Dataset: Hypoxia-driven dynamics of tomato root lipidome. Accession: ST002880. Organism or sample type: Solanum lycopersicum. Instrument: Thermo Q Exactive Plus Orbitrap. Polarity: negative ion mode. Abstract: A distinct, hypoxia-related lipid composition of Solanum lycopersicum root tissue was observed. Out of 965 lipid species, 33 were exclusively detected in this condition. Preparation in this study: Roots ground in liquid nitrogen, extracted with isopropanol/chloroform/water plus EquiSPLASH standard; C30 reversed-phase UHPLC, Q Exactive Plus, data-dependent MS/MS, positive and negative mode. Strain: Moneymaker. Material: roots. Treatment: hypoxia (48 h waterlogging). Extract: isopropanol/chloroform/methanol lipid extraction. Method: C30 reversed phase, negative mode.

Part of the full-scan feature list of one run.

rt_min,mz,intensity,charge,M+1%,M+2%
27.99,319.8728,1.7e5,-,-,-
27.99,725.6822,1.3e5,1,61,-
28.02,228.9055,1.5e5,-,-,-
28.02,321.8698,6.0e4,-,-,-
28.04,112.9800,2.4e5,-,-,-
28.04,112.9464,1.3e5,-,-,-
28.07,248.9732,5.5e4,-,-,-
28.10,983.7922,1.9e5,1,78,-
28.26,194.8775,7.0e4,-,-,-
28.29,336.8558,5.3e4,-,-,-
28.37,997.8077,1.7e5,1,73,25
28.40,327.2543,5.5e4,-,-,-
28.42,985.8078,1.6e5,1,79,-
28.42,211.8458,5.6e4,-,-,-
28.45,153.0547,5.4e4,-,-,-
28.48,112.9448,2.1e5,-,-,-
28.48,113.0245,1.0e5,-,-,-
28.48,753.7130,9.9e4,1,71,-
28.51,112.9803,2.4e5,-,-,-
28.51,112.9974,8.0e4,-,-,-
28.56,138.0185,4.1e5,-,-,-
28.56,280.8984,2.3e5,-,-,-
28.56,248.8318,5.9e4,-,-,-
28.56,195.8789,5.2e4,-,-,-
28.59,294.9504,1.8e5,-,-,-
28.59,248.9736,7.2e4,-,-,-
28.59,285.0317,6.4e4,-,-,-
28.59,193.8787,6.2e4,-,-,-
28.64,196.8783,1.0e5,-,-,-
28.64,320.0600,8.8e4,-,-,-
28.64,355.0737,7.0e4,-,-,-
28.69,113.0230,3.1e5,-,-,-
28.72,112.9976,9.3e4,-,-,-
28.78,286.0270,8.8e4,-,-,-
28.80,272.0195,7.5e4,-,-,-
28.86,165.0547,5.3e4,-,-,-
28.88,520.9101,8.2e4,-,-,-
28.96,479.1613,8.9e4,-,-,-
28.99,248.9496,6.9e4,-,-,-
29.02,112.9976,9.5e4,-,-,-
29.05,113.0242,8.5e4,-,-,-
29.07,249.0870,6.3e4,-,-,-
29.13,195.0244,5.1e5,1,6,-
29.13,170.9433,1.7e5,-,-,-
29.13,146.9648,1.5e5,-,-,-
29.13,144.0267,1.3e5,-,-,-
29.13,293.0493,9.7e4,-,-,-
29.13,129.9745,8.8e4,-,-,-
29.13,158.8922,7.8e4,-,-,-
29.13,519.1724,6.5e4,-,-,-
29.13,127.0364,6.4e4,-,-,-
29.13,172.9404,5.7e4,-,-,-
29.13,190.8796,5.7e4,-,-,-
29.15,288.8650,4.3e5,-,-,-
29.15,255.8221,1.3e5,-,-,-
29.15,252.8770,8.3e4,-,-,-
29.15,112.9976,7.5e4,-,-,-
29.15,146.9224,6.6e4,-,-,-
29.18,384.9354,5.2e5,1,10,-
29.18,225.1129,5.5e4,-,-,-
29.21,257.8764,5.9e4,-,-,-
29.21,180.8550,5.9e4,-,-,-
29.24,287.8662,4.0e5,-,-,-
29.24,112.9801,2.6e5,-,-,-
29.24,289.8663,2.5e5,-,-,-
29.24,255.8761,8.4e4,-,-,-
29.24,254.8753,5.9e4,-,-,-
29.26,145.0495,4.3e5,-,-,-
29.26,292.8679,2.7e5,-,-,-
29.29,477.1615,6.8e4,-,-,-
29.29,234.9236,5.7e4,-,-,-
29.29,260.8777,5.5e4,-,-,-
29.32,112.9462,1.8e5,-,-,-
29.32,113.0242,1.3e5,-,-,-
29.34,145.0495,4.5e5,-,-,-
29.40,286.8654,2.4e5,-,-,-
29.42,284.8671,4.1e5,-,-,-
29.42,164.8881,5.4e4,-,-,-
29.45,256.8750,8.4e4,-,-,-
29.51,481.1619,1.1e5,1,30,-
29.59,182.8606,1.0e5,-,-,-
29.59,194.8531,6.1e4,-,-,-
29.61,258.8757,1.3e5,-,-,-
29.61,499.3641,5.9e4,-,-,-
29.64,257.8190,1.3e5,-,-,-
29.70,180.8587,2.5e5,-,-,-
29.72,209.8493,5.0e5,-,-,-
29.72,112.9802,2.3e5,-,-,-
29.72,177.8591,1.8e5,-,-,-
29.72,211.8457,1.0e5,-,-,-
29.72,182.8560,9.4e4,-,-,-
29.72,248.9467,6.3e4,-,-,-
29.75,206.8502,4.7e5,-,-,-
29.75,212.8453,9.6e4,-,-,-
29.75,439.4157,7.9e4,-,-,-
29.78,179.8595,9.8e4,-,-,-
29.78,119.9457,7.0e4,-,-,-
29.80,467.4471,8.9e4,-,-,-
29.80,495.4784,6.2e4,-,-,-
29.88,213.8466,1.0e5,-,-,-
